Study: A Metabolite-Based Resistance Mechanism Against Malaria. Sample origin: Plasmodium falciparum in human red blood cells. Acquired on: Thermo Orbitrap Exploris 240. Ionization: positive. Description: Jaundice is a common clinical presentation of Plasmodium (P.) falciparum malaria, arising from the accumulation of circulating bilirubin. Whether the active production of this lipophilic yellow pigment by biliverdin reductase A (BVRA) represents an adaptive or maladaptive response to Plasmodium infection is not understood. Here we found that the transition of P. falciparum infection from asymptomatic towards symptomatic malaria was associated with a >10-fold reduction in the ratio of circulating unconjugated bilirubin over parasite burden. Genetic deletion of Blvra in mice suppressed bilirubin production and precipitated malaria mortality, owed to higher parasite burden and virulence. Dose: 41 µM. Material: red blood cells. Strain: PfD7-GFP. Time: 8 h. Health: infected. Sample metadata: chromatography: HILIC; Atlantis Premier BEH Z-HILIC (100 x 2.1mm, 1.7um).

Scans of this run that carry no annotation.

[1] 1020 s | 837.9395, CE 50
peak_list <- data.frame(peak_mz = c(110.072, 129.101, 158.204, 189.078, 221.892, 650.046, 782.956),
  y = c(100, 38, 31, 27, 28, 28, 31))

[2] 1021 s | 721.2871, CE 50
peak_list <- data.frame(peak_mz = c(491.071, 592.820),
  y = c(89, 100))

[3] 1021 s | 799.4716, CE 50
peak_list <- data.frame(peak_mz = c(497.219, 767.438, 779.737),
  y = c(79, 100, 66))

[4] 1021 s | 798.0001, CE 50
peak_list <- data.frame(peak_mz = c(538.215, 654.359, 767.430),
  y = c(41, 100, 52))

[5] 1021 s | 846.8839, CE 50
peak_list <- data.frame(peak_mz = c(610.544, 713.400),
  y = c(89, 100))

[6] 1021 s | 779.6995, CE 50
peak_list <- data.frame(peak_mz = c(417.216, 425.888, 476.111, 488.424, 512.159, 569.850, 584.943, 585.860, 598.432, 654.603, 658.336, 658.772, 773.706),
  y = c(93, 85, 83, 89, 94, 88, 92, 94, 83, 85, 81, 90, 100))

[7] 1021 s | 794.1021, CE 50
peak_list <- data.frame(peak_mz = c(84.081, 86.097, 110.071, 137.159, 337.251, 348.333, 611.447),
  y = c(57, 43, 100, 36, 37, 40, 38))

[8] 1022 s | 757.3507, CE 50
peak_list <- data.frame(peak_mz = c(412.220, 425.210, 467.188, 497.223, 528.814, 535.290, 536.725, 538.229, 553.308, 576.325, 654.359, 656.373, 684.357, 692.681, 749.441),
  y = c(28, 32, 31, 30, 28, 29, 26, 40, 43, 32, 100, 41, 33, 33, 38))

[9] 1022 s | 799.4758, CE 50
peak_list <- data.frame(peak_mz = c(454.398, 467.192, 524.243, 528.258, 541.682, 553.309, 654.357, 767.452),
  y = c(41, 49, 41, 33, 36, 35, 100, 88))

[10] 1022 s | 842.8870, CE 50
peak_list <- data.frame(peak_mz = c(636.368, 654.366, 767.448, 815.328),
  y = c(89, 100, 93, 78))

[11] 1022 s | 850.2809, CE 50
peak_list <- data.frame(peak_mz = c(654.359, 767.446),
  y = c(100, 58))

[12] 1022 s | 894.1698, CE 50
peak_list <- data.frame(peak_mz = c(524.240, 538.225, 553.300, 584.314, 655.356, 767.440, 807.427),
  y = c(100, 97, 80, 61, 83, 100, 75))

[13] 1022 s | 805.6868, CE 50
peak_list <- data.frame(peak_mz = c(422.626),
  y = c(100))

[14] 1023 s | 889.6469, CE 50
peak_list <- data.frame(peak_mz = c(654.356, 828.445),
  y = c(68, 100))

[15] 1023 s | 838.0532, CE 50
peak_list <- data.frame(peak_mz = c(91.776, 94.393, 110.071, 121.932, 209.342, 216.578, 228.435),
  y = c(28, 26, 100, 28, 25, 23, 29))

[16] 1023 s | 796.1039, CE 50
peak_list <- data.frame(peak_mz = c(494.932),
  y = c(100))

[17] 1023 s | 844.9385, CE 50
peak_list <- data.frame(peak_mz = c(696.373, 807.421),
  y = c(100, 99))

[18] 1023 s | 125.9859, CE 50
peak_list <- data.frame(peak_mz = c(47.980, 56.046, 60.922, 84.959, 108.044),
  y = c(52, 52, 51, 100, 86))

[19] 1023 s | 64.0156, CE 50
peak_list <- data.frame(peak_mz = c(49.610, 52.406),
  y = c(89, 100))

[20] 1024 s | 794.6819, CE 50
peak_list <- data.frame(peak_mz = c(84.081, 110.071, 400.277, 660.449, 701.379),
  y = c(70, 100, 51, 58, 52))

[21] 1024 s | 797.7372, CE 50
peak_list <- data.frame(peak_mz = c(495.279, 524.250, 554.298, 600.288, 637.340, 654.358, 655.360, 693.372, 749.447, 760.393, 767.439, 768.442, 772.415),
  y = c(38, 66, 46, 43, 50, 81, 65, 50, 61, 42, 100, 41, 47))

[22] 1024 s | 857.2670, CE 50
peak_list <- data.frame(peak_mz = c(718.422),
  y = c(100))

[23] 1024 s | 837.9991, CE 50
peak_list <- data.frame(peak_mz = c(110.071, 120.080, 129.103, 282.239, 567.207),
  y = c(100, 44, 39, 32, 35))

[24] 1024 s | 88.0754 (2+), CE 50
peak_list <- data.frame(peak_mz = c(43.018, 46.204, 70.065, 88.076, 114.892, 139.401, 155.206),
  y = c(24, 13, 53, 100, 12, 10, 9))

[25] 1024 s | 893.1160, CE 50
peak_list <- data.frame(peak_mz = c(553.309, 581.676, 621.343, 627.320, 654.358, 655.367, 660.735, 737.405, 749.444, 767.442, 781.728, 849.450, 879.945),
  y = c(51, 36, 42, 42, 100, 41, 46, 41, 53, 73, 44, 42, 66))

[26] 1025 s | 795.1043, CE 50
peak_list <- data.frame(peak_mz = c(89.185, 110.071, 136.981, 151.223),
  y = c(52, 100, 60, 53))

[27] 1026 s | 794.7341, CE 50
peak_list <- data.frame(peak_mz = c(99.974, 110.071, 442.173, 444.698, 547.913),
  y = c(73, 100, 82, 66, 74))

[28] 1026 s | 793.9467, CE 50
peak_list <- data.frame(peak_mz = c(110.071, 146.915, 259.745, 413.070, 424.236),
  y = c(100, 64, 69, 75, 73))

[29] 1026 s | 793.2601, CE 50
peak_list <- data.frame(peak_mz = c(97.013, 175.225, 234.747, 429.075, 630.880),
  y = c(89, 95, 89, 98, 100))

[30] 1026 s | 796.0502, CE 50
peak_list <- data.frame(peak_mz = c(456.384, 704.807),
  y = c(81, 100))

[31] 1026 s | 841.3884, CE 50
peak_list <- data.frame(peak_mz = c(466.276, 467.187, 476.264, 524.252, 538.226, 553.311, 554.299, 637.328, 654.355, 655.358, 656.364, 693.377, 726.386, 749.440, 767.439, 768.452, 772.423, 772.923, 773.424, 775.431, 795.412, 820.479),
  y = c(23, 47, 23, 28, 34, 44, 28, 34, 100, 35, 22, 24, 20, 27, 92, 45, 28, 25, 21, 20, 18, 27))

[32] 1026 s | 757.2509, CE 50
peak_list <- data.frame(peak_mz = c(425.217, 466.274, 476.259, 497.212, 524.246, 538.220, 553.313, 578.326, 594.303, 610.325, 654.356, 655.371),
  y = c(66, 63, 66, 63, 60, 59, 72, 54, 50, 54, 100, 66))

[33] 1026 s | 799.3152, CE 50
peak_list <- data.frame(peak_mz = c(553.310, 619.308, 636.851, 654.357, 689.627, 708.335, 709.399, 767.446, 799.323),
  y = c(37, 34, 41, 95, 30, 38, 35, 100, 46))

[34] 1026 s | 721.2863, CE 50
peak_list <- data.frame(peak_mz = c(530.999, 594.311, 631.500, 716.868),
  y = c(72, 84, 77, 100))

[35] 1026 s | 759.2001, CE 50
peak_list <- data.frame(peak_mz = c(553.306),
  y = c(100))

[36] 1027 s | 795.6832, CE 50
peak_list <- data.frame(peak_mz = c(84.081, 86.096, 110.071, 129.102, 376.872),
  y = c(69, 40, 100, 34, 29))

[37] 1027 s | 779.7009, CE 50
peak_list <- data.frame(peak_mz = c(424.962, 450.967, 455.540, 457.508, 466.872, 499.876, 525.516, 544.907, 568.391, 595.367, 628.577, 681.176, 690.911, 742.847, 757.044),
  y = c(86, 72, 81, 78, 99, 88, 85, 86, 86, 83, 100, 83, 92, 91, 94))

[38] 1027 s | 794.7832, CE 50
peak_list <- data.frame(peak_mz = c(84.081, 110.071, 120.081, 144.100, 195.116, 328.225, 481.860, 609.638),
  y = c(62, 100, 55, 39, 48, 46, 41, 41))

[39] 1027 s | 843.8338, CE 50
peak_list <- data.frame(peak_mz = c(410.807, 466.282, 529.342, 553.316, 654.360, 767.441, 768.460, 820.490),
  y = c(32, 37, 29, 33, 100, 67, 42, 34))

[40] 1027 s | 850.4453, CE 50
peak_list <- data.frame(peak_mz = c(476.850, 656.338),
  y = c(80, 100))

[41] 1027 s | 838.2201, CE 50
peak_list <- data.frame(peak_mz = c(110.071, 129.102, 159.665, 167.789, 306.898),
  y = c(100, 58, 31, 26, 30))

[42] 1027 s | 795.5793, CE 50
peak_list <- data.frame(peak_mz = c(84.081, 110.071, 120.081, 124.750),
  y = c(43, 100, 32, 28))

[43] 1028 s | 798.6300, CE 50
peak_list <- data.frame(peak_mz = c(469.204, 508.276, 592.327, 654.358, 794.416),
  y = c(63, 61, 70, 70, 100))

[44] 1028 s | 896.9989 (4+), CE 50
peak_list <- data.frame(peak_mz = c(263.378, 550.228, 965.530, 1006.532, 1658.895, 2175.848),
  y = c(70, 80, 94, 100, 98, 80))

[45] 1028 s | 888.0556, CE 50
peak_list <- data.frame(peak_mz = c(110.071, 120.081, 129.102, 652.296),
  y = c(100, 43, 27, 15))

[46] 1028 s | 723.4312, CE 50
peak_list <- data.frame(peak_mz = c(408.181, 470.436, 528.779, 543.525, 561.119, 579.444, 605.675, 632.198, 633.782, 638.351, 652.115, 654.350, 657.687),
  y = c(88, 92, 91, 98, 94, 100, 97, 90, 85, 97, 91, 95, 99))

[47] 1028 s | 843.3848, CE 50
peak_list <- data.frame(peak_mz = c(553.307, 620.853, 654.354, 754.401, 767.440, 772.935, 837.276, 840.570),
  y = c(67, 52, 100, 51, 84, 52, 51, 52))

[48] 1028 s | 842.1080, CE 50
peak_list <- data.frame(peak_mz = c(441.197, 467.188, 476.260, 524.250, 553.314, 554.291, 593.326, 654.360, 655.363, 710.372, 720.906, 749.446, 750.429, 766.401, 767.441, 768.446, 772.426, 772.925, 813.419, 820.473),
  y = c(22, 34, 20, 26, 46, 26, 28, 99, 27, 27, 23, 27, 26, 24, 100, 57, 26, 35, 33, 31))

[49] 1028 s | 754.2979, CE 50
peak_list <- data.frame(peak_mz = c(84.227, 228.419, 263.146),
  y = c(75, 100, 85))

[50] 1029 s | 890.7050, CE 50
peak_list <- data.frame(peak_mz = c(400.162, 466.279, 467.187, 484.290, 524.246, 538.227, 546.262, 553.309, 554.288, 637.328, 654.357, 655.360, 656.367, 749.440, 767.440, 768.448, 772.429, 772.927, 813.429, 820.477, 866.508, 867.502),
  y = c(25, 21, 29, 22, 19, 27, 27, 41, 19, 34, 88, 35, 33, 29, 100, 41, 32, 26, 25, 20, 41, 23))

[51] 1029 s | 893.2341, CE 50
peak_list <- data.frame(peak_mz = c(400.163, 426.208, 553.305, 613.258, 654.351, 767.445, 803.954, 866.503, 890.657),
  y = c(40, 40, 73, 45, 90, 100, 55, 57, 48))

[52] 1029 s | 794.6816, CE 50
peak_list <- data.frame(peak_mz = c(110.072, 272.147, 477.159, 558.639),
  y = c(100, 59, 56, 54))

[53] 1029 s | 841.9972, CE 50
peak_list <- data.frame(peak_mz = c(400.163, 412.215, 441.200, 467.190, 513.264, 553.312, 554.303, 637.329, 654.355, 655.360, 693.389, 708.373, 726.396, 728.397, 742.401, 749.444, 767.444, 768.446, 768.643, 772.926, 820.485, 821.480),
  y = c(26, 25, 28, 36, 28, 45, 33, 31, 90, 43, 28, 25, 23, 36, 22, 37, 100, 42, 23, 25, 24, 26))

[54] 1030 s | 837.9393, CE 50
peak_list <- data.frame(peak_mz = c(110.071, 120.081, 281.349, 479.357, 496.729),
  y = c(100, 34, 31, 31, 37))

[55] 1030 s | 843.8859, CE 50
peak_list <- data.frame(peak_mz = c(441.185, 553.308, 583.787, 654.353, 693.388, 767.443),
  y = c(59, 78, 60, 79, 69, 100))

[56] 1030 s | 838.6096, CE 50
peak_list <- data.frame(peak_mz = c(110.071, 120.081, 129.102, 228.427, 333.587),
  y = c(100, 50, 56, 17, 17))

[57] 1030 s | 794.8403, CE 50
peak_list <- data.frame(peak_mz = c(83.824, 105.863, 110.071, 124.466, 228.417, 228.444, 620.336),
  y = c(49, 44, 100, 54, 65, 54, 63))

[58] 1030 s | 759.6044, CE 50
peak_list <- data.frame(peak_mz = c(553.313),
  y = c(100))

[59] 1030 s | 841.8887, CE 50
peak_list <- data.frame(peak_mz = c(400.161, 467.187, 497.215, 524.247, 538.226, 546.257, 553.314, 554.285, 654.356, 655.360, 656.365, 693.383, 749.435, 750.424, 767.436, 768.444, 772.427, 772.928, 795.406, 807.439, 813.415, 820.486),
  y = c(32, 36, 29, 27, 33, 23, 42, 30, 84, 36, 29, 37, 38, 34, 100, 56, 33, 25, 24, 27, 26, 37))

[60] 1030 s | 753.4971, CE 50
peak_list <- data.frame(peak_mz = c(187.455, 338.516),
  y = c(98, 100))

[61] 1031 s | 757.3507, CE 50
peak_list <- data.frame(peak_mz = c(467.183, 508.292, 528.304, 553.312, 566.315, 654.359, 655.353, 693.379, 720.418, 728.409, 749.450),
  y = c(40, 37, 35, 65, 44, 100, 44, 42, 42, 46, 45))

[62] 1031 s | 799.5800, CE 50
peak_list <- data.frame(peak_mz = c(418.439, 525.110, 530.910, 538.233, 554.306, 654.358, 655.351, 728.916, 737.403, 767.448, 794.077),
  y = c(49, 45, 43, 41, 47, 100, 42, 50, 56, 86, 56))

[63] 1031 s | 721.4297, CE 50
peak_list <- data.frame(peak_mz = c(467.181, 565.035, 654.348, 672.113),
  y = c(100, 82, 92, 100))
